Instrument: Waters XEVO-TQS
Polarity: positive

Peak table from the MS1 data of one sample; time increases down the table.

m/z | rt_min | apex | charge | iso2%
237.300 | 3.31 | 3.2e6 | - | -
158.213 | 3.31 | 2.5e6 | - | -
194.395 | 3.31 | 2.5e6 | - | -
325.025 | 3.31 | 2.4e6 | - | -
236.979 | 3.31 | 2.2e6 | - | -
128.947 | 3.35 | 3.5e6 | - | -
129.267 | 3.35 | 3.3e6 | - | -
224.300 | 3.35 | 2.8e6 | - | -
149.952 | 3.35 | 2.7e6 | - | -
195.035 | 3.35 | 2.6e6 | - | -
296.083 | 3.35 | 2.4e6 | - | -
199.006 | 3.38 | 3.7e6 | - | -
193.947 | 3.38 | 2.9e6 | - | -
295.827 | 3.42 | 3.7e6 | - | -
129.331 | 3.42 | 3.4e6 | - | -
177.297 | 3.42 | 2.6e6 | - | -
311.066 | 3.42 | 2.4e6 | - | -
327.330 | 3.42 | 1.9e6 | - | -
222.379 | 3.45 | 4.0e6 | - | -
147.583 | 3.45 | 3.1e6 | - | -
218.985 | 3.45 | 3.0e6 | - | -
88.408 | 3.45 | 2.5e6 | - | -
283.212 | 3.45 | 2.2e6 | - | -
158.149 | 3.45 | 2.1e6 | - | -
326.690 | 3.45 | 2.0e6 | - | -
253.116 | 3.45 | 2.0e6 | - | -
194.843 | 3.45 | 1.9e6 | - | -
310.938 | 3.48 | 3.7e6 | - | -
177.041 | 3.48 | 3.5e6 | - | -
224.364 | 3.48 | 2.7e6 | - | -
216.872 | 3.48 | 2.6e6 | - | -
219.241 | 3.48 | 2.5e6 | - | -
177.233 | 3.48 | 2.5e6 | - | -
239.285 | 3.48 | 2.2e6 | - | -
177.425 | 3.48 | 2.2e6 | - | -
223.852 | 3.48 | 1.9e6 | - | -
176.977 | 3.52 | 3.2e6 | - | -
327.138 | 3.52 | 2.6e6 | - | -
227.630 | 3.52 | 2.2e6 | - | -
239.157 | 3.52 | 2.2e6 | - | -
